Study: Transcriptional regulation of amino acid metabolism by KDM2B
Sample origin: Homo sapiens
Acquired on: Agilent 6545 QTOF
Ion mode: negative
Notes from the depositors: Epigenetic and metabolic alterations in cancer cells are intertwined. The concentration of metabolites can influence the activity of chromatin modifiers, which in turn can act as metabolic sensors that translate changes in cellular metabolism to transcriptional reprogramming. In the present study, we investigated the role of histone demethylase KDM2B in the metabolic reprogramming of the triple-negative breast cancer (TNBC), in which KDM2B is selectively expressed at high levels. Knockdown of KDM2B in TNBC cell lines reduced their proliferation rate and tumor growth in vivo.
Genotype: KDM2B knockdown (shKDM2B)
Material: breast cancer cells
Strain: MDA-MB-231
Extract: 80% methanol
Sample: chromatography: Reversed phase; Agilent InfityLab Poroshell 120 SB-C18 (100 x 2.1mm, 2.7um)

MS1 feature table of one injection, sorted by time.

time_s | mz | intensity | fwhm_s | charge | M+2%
747 | 295.000 | 9.8e4 | 92 | - | -
747 | 193.030 | 7.7e4 | 26 | - | -
748 | 371.015 | 1.3e5 | 16 | - | -
748 | 344.979 | 1.3e5 | 5 | - | -
748 | 399.026 | 1.1e5 | 10 | - | -
748 | 279.053 | 8.2e4 | 16 | - | -
749 | 473.193 | 1.8e5 | 11 | 1 | 10
749 | 280.983 | 1.4e5 | 6 | 1 | -
749 | 213.149 | 1.4e5 | 5 | - | -
749 | 289.008 | 7.8e4 | 4 | - | -
749 | 207.046 | 7.8e4 | 75 | - | -
750 | 419.033 | 2.5e5 | 133 | - | -
750 | 417.214 | 1.7e5 | 5 | 1 | -
750 | 389.005 | 1.5e5 | 183 | 1 | -
750 | 287.150 | 6.3e4 | 6 | - | -
750 | 194.030 | 5.5e4 | 41 | - | -
750 | 402.045 | 4.6e4 | 45 | - | -
750 | 329.004 | 1.1e5 | 68 | - | -
751 | 238.072 | 7.7e4 | 8 | - | -
751 | 276.181 | 5.6e4 | 4 | - | -
752 | 275.057 | 2.8e5 | 107 | - | -
752 | 453.018 | 1.6e5 | 55 | 1 | -
752 | 351.157 | 1.1e5 | 4 | 1 | -
752 | 279.006 | 7.9e4 | 10 | - | -
752 | 305.151 | 6.2e4 | 4 | - | -
752 | 231.160 | 5.8e4 | 6 | - | -
752 | 269.002 | 5.3e4 | 13 | - | -
752 | 243.005 | 4.5e4 | 12 | - | -
753 | 269.139 | 8.5e4 | 9 | - | -
754 | 199.133 | 1.8e5 | 6 | 1 | -
754 | 297.135 | 6.2e4 | 5 | - | -
754 | 186.998 | 6.1e4 | 6 | - | -
755 | 360.994 | 1.9e5 | 6 | 1 | -
755 | 463.022 | 1.5e5 | 132 | - | -
755 | 332.998 | 1.2e5 | 56 | - | -
755 | 393.018 | 1.2e5 | 91 | - | -
755 | 425.025 | 1.1e5 | 128 | - | -
755 | 537.019 | 4.9e4 | 6 | - | -
755 | 331.176 | 4.9e4 | 8 | - | -
755 | 521.007 | 4.3e4 | 7 | - | -
756 | 379.001 | 1.8e5 | 75 | - | -
756 | 871.496 | 1.7e5 | 4 | 1 | 39
756 | 417.214 | 1.6e5 | 4 | - | -
756 | 173.045 | 1.1e5 | 36 | - | -
757 | 274.976 | 3.8e5 | 4 | - | -
757 | 310.995 | 5.8e4 | 9 | - | -
757 | 288.992 | 9.5e4 | 4 | - | -
758 | 493.013 | 7.7e4 | 6 | - | -
758 | 347.244 | 7.5e4 | 5 | 1 | -
758 | 565.032 | 5.7e4 | 22 | - | -
758 | 286.202 | 4.4e4 | 4 | - | -
759 | 338.989 | 1.9e5 | 15 | 1 | -
759 | 367.020 | 1.4e5 | 72 | - | -
759 | 344.979 | 1.3e5 | 9 | - | -
759 | 274.061 | 1.0e5 | 114 | - | -
759 | 164.835 | 9.5e4 | 6 | - | -
759 | 201.113 | 8.1e4 | 4 | - | -
759 | 464.187 | 7.0e4 | 5 | 1 | -
759 | 551.017 | 5.9e4 | 53 | - | -
759 | 533.006 | 5.6e4 | 9 | - | -
760 | 299.012 | 6.9e4 | 51 | - | -
760 | 311.132 | 6.8e4 | 9 | - | -
760 | 573.020 | 4.5e4 | 10 | - | -
761 | 259.155 | 1.1e5 | 5 | - | -
762 | 268.986 | 6.8e4 | 6 | - | -
762 | 512.269 | 6.2e4 | 7 | 1 | -
762 | 427.020 | 1.1e5 | 102 | 1 | -
762 | 493.049 | 8.7e4 | 15 | - | -
762 | 289.008 | 8.5e4 | 49 | - | -
762 | 509.044 | 7.6e4 | 72 | - | -
762 | 583.023 | 5.3e4 | 46 | - | -
763 | 201.149 | 1.2e5 | 5 | 1 | -
763 | 267.124 | 4.5e4 | 5 | - | -
764 | 303.182 | 6.6e4 | 5 | - | -
764 | 403.234 | 5.9e4 | 5 | 1 | -
764 | 311.012 | 5.9e4 | 5 | - | -
764 | 299.187 | 5.0e4 | 7 | - | -
764 | 227.128 | 4.6e4 | 7 | - | -
764 | 272.187 | 9.1e4 | 5 | - | -
765 | 331.002 | 9.8e4 | 148 | - | -
765 | 863.432 | 6.1e4 | 4 | - | -
765 | 339.008 | 1.1e5 | 9 | - | -
765 | 209.154 | 1.1e5 | 4 | - | -
765 | 187.133 | 4.5e4 | 3 | - | -
766 | 385.011 | 1.7e5 | 152 | 1 | -
766 | 298.994 | 1.5e5 | 11 | - | -
766 | 287.186 | 4.5e4 | 5 | - | -
767 | 438.026 | 5.1e4 | 90 | - | -
768 | 353.004 | 1.6e5 | 143 | - | -
768 | 397.011 | 1.3e5 | 17 | - | -
768 | 280.984 | 1.1e5 | 4 | - | -
768 | 459.027 | 9.1e4 | 51 | - | -
768 | 312.991 | 8.6e4 | 61 | - | -
768 | 244.002 | 5.2e4 | 10 | - | -
768 | 228.990 | 4.7e4 | 8 | - | -
768 | 376.985 | 1.9e5 | 42 | - | -
768 | 381.017 | 1.1e5 | 64 | - | -
768 | 327.007 | 8.8e4 | 8 | - | -
768 | 506.179 | 4.6e4 | 10 | - | -
769 | 499.004 | 1.1e5 | 57 | - | -
